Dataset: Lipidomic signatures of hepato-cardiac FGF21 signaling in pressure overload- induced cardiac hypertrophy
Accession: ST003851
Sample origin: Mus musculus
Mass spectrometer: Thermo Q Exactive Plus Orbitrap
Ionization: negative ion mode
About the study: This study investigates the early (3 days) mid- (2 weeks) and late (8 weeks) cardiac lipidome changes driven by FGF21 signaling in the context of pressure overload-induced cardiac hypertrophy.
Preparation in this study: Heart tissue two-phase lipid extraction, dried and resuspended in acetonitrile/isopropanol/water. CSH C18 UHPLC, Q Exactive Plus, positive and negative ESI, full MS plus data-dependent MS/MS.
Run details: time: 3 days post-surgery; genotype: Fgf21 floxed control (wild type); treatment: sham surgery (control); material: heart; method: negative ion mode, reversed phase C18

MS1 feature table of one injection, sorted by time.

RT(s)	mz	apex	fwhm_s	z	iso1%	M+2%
377	315.0279	6.4e4	32	-	-	-
379	178.9766	2.4e5	11	-	-	-
379	687.5337	2.3e5	9	-	-	-
379	531.2381	1.5e5	6	-	-	-
379	760.4922	1.5e5	10	-	-	-
379	712.4935	1.5e5	5	-	-	-
379	215.0130	1.2e5	8	-	-	-
379	223.0192	1.2e5	8	-	-	-
379	381.0196	8.8e4	17	-	-	-
380	918.5477	1.8e5	18	-	-	-
380	233.0039	1.6e5	41	-	-	-
380	365.0247	1.3e5	19	-	-	-
380	293.1761	1.2e5	16	-	-	-
380	183.0064	1.0e5	17	-	-	-
380	868.5547	9.5e4	5	-	-	-
380	281.0056	7.7e4	39	-	-	-
381	162.8921	1.9e5	27	-	-	-
381	479.0340	9.3e4	38	-	-	-
381	539.0350	9.3e4	22	-	-	-
381	187.8877	7.2e4	6	-	-	-
382	190.8873	1.4e5	7	-	-	-
382	164.8942	1.4e5	11	-	-	-
383	319.0025	1.1e5	44	-	-	-
383	694.4818	2.5e5	11	-	-	-
383	160.8913	2.3e5	8	-	-	-
383	159.8925	1.7e5	16	-	-	-
383	202.9387	1.4e5	17	-	-	-
384	867.5513	2.7e5	14	-	-	-
384	204.9395	1.4e5	25	-	-	-
384	966.5417	1.4e5	9	-	-	-
384	849.7438	1.8e5	9	-	-	-
385	712.4931	2.2e5	6	-	-	-
385	212.5175	1.0e5	6	-	-	-
386	841.5371	2.4e5	11	-	-	-
386	792.5320	2.9e5	6	-	-	-
386	451.0392	1.2e5	8	-	-	-
386	371.0150	1.1e5	12	-	-	-
386	198.9408	1.0e5	11	-	-	-
387	808.5513	1.0e5	4	-	-	-
387	201.9399	9.1e4	25	-	-	-
387	834.5677	2.0e5	9	-	-	-
387	437.0235	1.1e5	14	-	-	-
387	551.0334	1.0e5	6	-	-	-
388	339.0089	1.6e5	4	-	-	-
388	1001.4942	1.2e5	6	-	-	-
388	733.4827	1.1e5	8	-	-	-
388	180.9888	1.1e5	6	-	-	-
388	190.8873	9.6e4	8	-	-	-
389	998.4913	2.0e5	23	-	-	-
389	752.5364	1.9e5	6	-	-	-
389	547.0581	1.3e5	7	-	-	-
389	415.0215	1.3e5	21	-	-	-
389	229.0089	1.2e5	21	-	-	-
389	212.9969	1.2e5	3	-	-	-
389	206.9719	1.1e5	12	-	-	-
389	279.0064	7.3e4	22	-	-	-
389	966.5429	1.3e5	6	-	-	-
389	233.1543	1.2e5	8	-	-	-
389	595.0399	9.2e4	9	-	-	-
389	487.0211	9.0e4	17	-	-	-
389	479.0341	8.4e4	3	-	-	-
389	611.0341	8.1e4	23	-	-	-
389	575.0526	8.1e4	11	-	-	-
389	443.0163	8.1e4	8	-	-	-
389	169.0858	7.6e4	25	-	-	-
389	207.0043	7.0e4	22	-	-	-
389	183.0064	7.0e4	22	-	-	-
389	260.9992	6.9e4	9	-	-	-
390	800.5241	2.0e5	6	-	-	-
390	774.5250	1.8e5	6	-	-	-
390	469.0300	1.3e5	7	-	-	-
390	245.0037	9.3e4	3	-	-	-
390	152.9955	9.1e4	6	-	-	-
390	589.0318	8.1e4	20	-	-	-
390	230.9875	8.0e4	4	-	-	-
390	215.0130	8.0e4	20	-	-	-
390	375.0090	7.0e4	11	-	-	-
390	427.0212	6.6e4	19	-	-	-
391	173.9249	1.8e5	23	-	-	-
391	333.0184	1.2e5	22	-	-	-
391	720.4981	9.8e4	10	-	-	-
391	675.0470	9.6e4	20	-	-	-
391	643.0405	7.5e4	22	-	-	-
391	918.4443	2.0e5	11	-	-	-
391	293.1762	1.3e5	9	-	-	-
391	716.5035	1.3e5	6	-	-	-
391	405.0173	1.2e5	16	-	-	-
391	543.0465	1.2e5	16	-	-	-
391	732.4978	1.1e5	4	-	-	-
391	212.9970	1.0e5	5	-	-	-
391	368.9998	9.1e4	21	-	-	-
391	823.5694	8.6e4	5	-	-	-
391	257.0051	8.4e4	26	-	-	-
391	581.0437	7.4e4	10	-	-	-
391	253.0103	6.8e4	11	-	-	-
391	365.0052	6.6e4	18	-	-	-
392	874.5613	1.6e5	9	-	-	-
392	483.0089	1.3e5	6	-	-	-
392	264.9909	1.0e5	20	-	-	-
392	182.9863	9.7e4	11	-	-	-
392	319.0025	9.3e4	20	-	-	-
392	547.0217	9.3e4	22	-	-	-
392	297.1628	9.2e4	21	-	-	-
392	193.0860	7.6e4	9	-	-	-
392	336.9933	7.2e4	16	-	-	-
392	523.0403	7.0e4	13	-	-	-
392	421.0124	6.7e4	23	-	-	-
392	661.0676	6.7e4	11	-	-	-
392	521.0063	6.5e4	4	-	-	-
393	156.8935	1.2e5	13	-	-	-
393	187.9772	1.2e5	11	-	-	-
393	519.0271	1.0e5	19	-	-	-
393	230.9879	9.5e4	8	-	-	-
393	433.0486	8.8e4	5	-	-	-
393	435.0080	8.8e4	18	-	-	-
393	575.0348	7.9e4	20	-	-	-
393	515.0517	6.7e4	10	-	-	-
393	283.0211	6.7e4	11	-	-	-
393	236.9952	6.6e4	20	-	-	-
393	790.5194	1.8e5	4	-	-	-
393	822.5672	1.7e5	9	-	-	-
393	369.0361	1.1e5	19	-	-	-
393	176.9969	9.8e4	19	-	-	-
393	321.0180	8.3e4	16	-	-	-
393	459.0277	7.9e4	9	-	-	-
393	161.8928	6.7e4	9	-	-	-
393	619.0415	6.7e4	7	-	-	-
393	367.0043	6.6e4	4	-	-	-
394	291.0074	1.6e5	14	-	-	-
394	283.0012	1.3e5	22	-	-	-
394	529.0309	1.1e5	22	-	-	-
394	403.0217	8.5e4	6	-	-	-
394	467.0142	8.2e4	8	-	-	-
394	875.5650	7.3e4	16	-	-	-
394	218.9879	1.2e5	11	-	-	-
394	301.0118	7.8e4	15	-	-	-
394	315.0078	7.3e4	12	-	-	-
394	223.0192	7.1e4	11	-	-	-
395	778.5393	1.4e5	9	-	-	-
395	337.0298	1.1e5	22	-	-	-
395	991.5564	1.1e5	9	1	62	-
395	197.0022	1.1e5	23	-	-	-
395	944.5639	8.9e4	10	-	-	-
395	461.0433	8.7e4	3	-	-	-
395	838.5611	7.9e4	18	-	-	-
395	219.0043	7.4e4	6	-	-	-
395	238.9945	7.2e4	18	-	-	-
395	537.0177	7.1e4	14	-	-	-
395	597.0553	7.1e4	15	-	-	-
396	817.5582	1.3e5	5	-	-	-
396	746.5048	1.2e5	9	-	-	-
396	455.0142	1.2e5	10	-	-	-
396	206.9878	9.1e4	23	-	-	-
396	162.9976	8.7e4	27	-	-	-
396	195.0065	8.4e4	21	-	-	-
396	563.0335	8.4e4	7	-	-	-
396	154.9912	8.0e4	22	-	-	-
396	866.5479	7.2e4	11	-	-	-
396	477.0182	7.0e4	18	-	-	-
396	244.9854	7.0e4	14	-	-	-
396	495.0458	6.4e4	7	-	-	-
396	401.0422	6.4e4	18	-	-	-
396	373.0112	1.2e5	26	-	-	-
396	419.0330	1.1e5	15	-	-	-
396	383.0154	1.1e5	13	-	-	-
396	340.8598	8.5e4	7	-	-	-
396	415.0020	7.1e4	7	-	-	-
397	1025.5072	2.2e5	9	1	62	26
397	209.0035	1.3e5	20	-	-	-
397	152.9954	1.1e5	6	-	-	-
397	164.9956	1.0e5	16	-	-	-
397	202.9928	1.0e5	26	-	-	-
397	353.0245	9.0e4	22	-	-	-
397	565.0486	8.6e4	9	-	-	-
397	945.5679	8.0e4	6	-	-	-
397	341.8578	7.6e4	11	-	-	-
397	679.0591	6.9e4	8	-	-	-
397	893.5664	6.5e4	7	-	-	-
397	331.0029	6.5e4	8	-	-	-
398	816.5561	2.0e5	9	-	-	-
398	1024.5081	1.2e5	9	-	-	-
398	401.0060	1.0e5	21	-	-	-
398	212.9971	9.6e4	4	-	-	-
398	342.8556	9.4e4	11	-	-	-
398	255.0261	8.3e4	8	-	-	-
398	267.0063	7.9e4	21	-	-	-
398	814.5613	2.2e5	16	-	-	-
398	355.0203	1.8e5	12	-	-	-
398	990.5540	1.7e5	9	-	-	-
398	491.0339	8.3e4	14	-	-	-
398	363.0093	8.2e4	21	-	-	-
399	259.0009	1.8e5	18	-	-	-
399	233.0039	1.4e5	18	-	-	-
399	305.0231	1.3e5	25	-	-	-
399	212.9972	1.2e5	9	-	-	-
399	265.0106	1.2e5	15	-	-	-
399	413.0258	9.9e4	20	-	-	-
399	173.0019	8.2e4	16	-	-	-
399	389.0062	7.9e4	10	-	-	-
399	212.9101	7.7e4	4	-	-	-
399	499.0407	6.6e4	18	-	-	-
399	263.0149	6.4e4	11	-	-	-
399	186.9977	1.3e5	16	-	-	-
399	262.9950	1.1e5	24	-	-	-
399	222.9993	9.1e4	23	-	-	-
399	423.0083	8.9e4	27	-	-	-
399	377.0248	8.5e4	16	-	-	-
399	194.9877	8.5e4	22	-	-	-
399	192.9884	8.5e4	25	-	-	-
399	571.0409	6.6e4	12	-	-	-
399	475.0221	6.4e4	13	-	-	-
400	417.0175	7.4e4	21	-	-	-
400	507.0282	7.1e4	20	-	-	-
401	152.9956	1.2e5	9	-	-	-
401	391.0027	9.4e4	15	-	-	-
401	403.0217	8.4e4	11	-	-	-
401	180.9906	7.1e4	15	-	-	-
401	471.0088	6.5e4	20	-	-	-
401	397.0113	6.5e4	11	-	-	-
401	637.0695	6.5e4	9	-	-	-
401	750.5094	1.1e5	9	-	-	-
401	463.0225	1.0e5	13	-	-	-
401	230.9878	9.2e4	6	-	-	-
401	205.0085	8.3e4	15	-	-	-
401	545.0254	7.3e4	22	-	-	-
401	269.0055	7.0e4	18	-	-	-
401	171.0063	6.4e4	18	-	-	-
402	235.0031	1.3e5	10	-	-	-
402	814.5406	8.8e4	9	-	-	-
402	930.4607	8.7e4	6	-	-	-
402	531.0101	7.8e4	12	-	-	-
402	395.0355	7.2e4	10	-	-	-
402	541.0508	7.2e4	20	-	-	-
402	399.0268	7.0e4	13	-	-	-
402	637.0329	6.7e4	15	-	-	-
403	325.1847	1.6e5	30	-	-	-
403	246.9999	1.2e5	31	-	-	-
403	760.5224	1.1e5	13	-	-	-
403	187.9407	1.1e5	16	-	-	-
403	200.1184	1.0e5	23	-	-	-
403	939.4566	9.8e4	9	-	-	-
403	659.5142	9.6e4	8	-	-	-
403	245.0040	9.0e4	12	-	-	-
403	395.0152	8.8e4	18	-	-	-
403	836.5798	8.4e4	13	-	-	-
403	641.0443	8.4e4	20	-	-	-
403	224.9952	8.2e4	21	-	-	-
403	944.4759	7.9e4	8	-	-	-
403	515.0150	7.6e4	24	-	-	-
403	693.0379	7.2e4	20	-	-	-
403	187.1059	6.9e4	18	-	-	-
403	277.0106	6.9e4	17	-	-	-
403	599.0349	6.6e4	16	-	-	-
403	595.0397	6.6e4	5	-	-	-
403	665.0438	6.6e4	11	-	-	-
403	228.9925	6.5e4	5	-	-	-
403	227.0129	6.5e4	10	-	-	-
404	772.5301	1.3e5	7	-	-	-
404	399.0105	1.2e5	14	-	-	-
404	339.2003	1.0e5	14	-	-	-
404	300.9918	9.7e4	20	-	-	-
404	653.0446	7.6e4	20	-	-	-
404	517.0314	7.2e4	13	-	-	-
404	224.9977	7.0e4	18	-	-	-
404	607.0227	7.9e4	18	-	-	-
404	425.0258	7.5e4	9	-	-	-
404	320.9984	7.0e4	16	-	-	-
404	216.9922	6.7e4	20	-	-	-
405	473.2828	1.2e5	19	-	-	-
405	201.8581	1.2e5	9	-	-	-
405	170.9898	1.0e5	9	-	-	-
405	202.9964	1.0e5	14	-	-	-
405	431.0161	9.2e4	13	-	-	-
405	513.0193	8.7e4	22	-	-	-
405	627.0292	8.3e4	15	-	-	-
405	555.0294	7.1e4	13	-	-	-
405	473.0258	6.7e4	9	-	-	-
406	759.5189	2.7e5	13	-	-	-
406	218.9880	1.2e5	9	-	-	-
406	856.5114	9.5e4	8	-	-	-
406	214.9930	9.2e4	21	-	-	-
406	193.0860	8.2e4	3	-	-	-
406	537.0389	7.1e4	10	-	-	-
406	791.5432	3.0e5	8	1	30	-
406	231.9312	2.6e5	16	-	-	-
406	481.0131	1.0e5	22	-	-	-
406	317.0068	9.6e4	20	-	-	-
406	495.0289	9.2e4	17	-	-	-
406	615.0461	8.4e4	20	-	-	-
406	331.0227	8.2e4	15	-	-	-
406	859.4440	7.7e4	7	-	-	-
406	287.0125	7.2e4	18	-	-	-
406	334.9977	7.1e4	18	-	-	-
407	890.4655	1.3e5	8	1	55	-
407	258.9008	1.2e5	13	-	-	-
407	791.7078	1.2e5	9	-	-	-
407	992.4612	1.0e5	6	1	51	-
407	363.0293	8.1e4	16	-	-	-
407	445.0121	7.7e4	25	-	-	-
407	298.9962	6.5e4	20	-	-	-
407	535.0226	6.5e4	11	-	-	-
407	832.4241	6.4e4	6	-	-	-
408	790.7019	1.3e5	10	-	-	-
408	381.0200	1.0e5	20	-	-	-
408	252.9939	8.6e4	11	-	-	-
408	617.0451	6.7e4	5	-	-	-
408	230.9882	1.1e5	9	-	-	-
408	465.0181	1.0e5	23	-	-	-
408	449.0070	9.0e4	20	-	-	-
408	411.0100	8.9e4	15	-	-	-
408	152.9956	8.6e4	6	-	-	-
408	539.0349	7.8e4	23	-	-	-
408	860.5453	7.2e4	9	-	-	-
408	523.0233	6.7e4	11	-	-	-
408	194.9234	6.7e4	7	-	-	-
409	385.0119	7.6e4	21	-	-	-
409	505.0329	7.3e4	10	-	-	-
409	515.0518	6.8e4	5	-	-	-
410	780.5185	2.1e5	11	-	-	-
410	912.4401	1.9e5	18	1	41	-
410	895.5451	1.4e5	11	-	-	-
410	435.0275	8.5e4	15	-	-	-
410	391.0025	6.9e4	7	-	-	-
410	525.0191	6.7e4	23	-	-	-
410	585.0198	6.5e4	6	-	-	-
411	356.9996	1.0e5	7	-	-	-
411	659.0355	1.0e5	7	-	-	-
411	393.0196	9.9e4	7	-	-	-
411	623.0538	9.0e4	15	-	-	-
411	411.0469	7.5e4	6	-	-	-
411	345.0012	7.4e4	5	-	-	-
412	311.1690	1.4e5	16	-	-	-
412	976.4916	1.3e5	5	-	-	-
412	212.9972	1.1e5	6	-	-	-
412	573.0202	8.5e4	10	-	-	-
412	185.0020	8.5e4	19	-	-	-
412	655.0605	7.6e4	18	-	-	-
412	657.0566	6.9e4	22	-	-	-
412	250.9945	1.4e5	4	-	-	-
412	940.5377	1.4e5	6	-	-	-
412	559.0414	1.3e5	10	-	-	-
412	595.0227	8.8e4	13	-	-	-
413	767.5422	3.1e5	7	-	-	-
413	188.9970	1.6e5	43	-	-	-
413	609.0387	9.6e4	12	-	-	-
415	816.5330	1.6e5	7	-	-	-
416	621.0377	1.2e5	12	-	-	-
416	921.4606	2.0e5	11	-	-	-
416	761.8187	1.8e5	8	-	-	-
416	763.2013	1.8e5	11	-	-	-
417	796.5288	2.1e5	9	-	-	-
417	861.4435	1.9e5	6	-	-	-
417	776.5266	1.6e5	6	-	-	-
417	381.0197	1.1e5	8	-	-	-
418	267.0098	1.4e5	41	-	-	-
418	233.1542	1.1e5	8	-	-	-
418	192.9883	7.9e4	11	-	-	-
419	806.5352	2.8e5	16	-	-	-
419	849.5480	2.7e5	9	-	-	-
419	744.4984	1.9e5	5	-	-	-
419	830.4968	1.3e5	15	-	-	-
419	824.5457	1.3e5	4	-	-	-
419	975.4898	1.2e5	5	-	-	-
419	187.9407	9.3e4	8	-	-	-
420	910.4389	2.0e5	15	-	-	-
420	449.0069	9.0e4	11	-	-	-
421	595.0226	1.1e5	9	-	-	-
421	235.0030	1.1e5	15	-	-	-
421	262.9950	8.6e4	10	-	-	-
421	300.9917	7.6e4	5	-	-	-
422	477.0377	1.2e5	5	-	-	-
422	367.0039	1.1e5	12	-	-	-
422	475.0224	1.0e5	7	-	-	-
422	497.0244	9.8e4	10	-	-	-
422	267.0063	8.8e4	6	-	-	-
423	792.5552	2.7e5	7	1	63	-
423	820.4233	1.7e5	4	1	63	-
423	186.9977	9.7e4	4	-	-	-
423	259.0010	8.2e4	7	-	-	-
423	222.9993	7.9e4	8	-	-	-
423	209.0032	7.3e4	6	-	-	-
423	541.0312	7.0e4	5	-	-	-
424	580.4951	2.8e5	7	-	-	-
424	786.5664	1.6e5	8	1	46	-
424	463.0227	1.1e5	10	-	-	-
424	265.0106	9.5e4	6	-	-	-
424	481.0135	8.9e4	11	-	-	-
424	447.0280	8.8e4	12	-	-	-
424	519.0271	7.4e4	7	-	-	-
425	577.0320	1.1e5	4	-	-	-
425	229.0089	1.1e5	4	-	-	-
425	559.0411	1.0e5	9	-	-	-
425	501.0369	8.8e4	5	-	-	-
425	230.9873	8.7e4	4	-	-	-
425	331.0026	8.3e4	10	-	-	-
425	201.8581	8.3e4	7	-	-	-
425	555.0290	8.2e4	6	-	-	-
425	597.0187	8.0e4	3	-	-	-
425	886.4552	2.8e5	9	-	-	-
425	319.0024	8.9e4	7	-	-	-
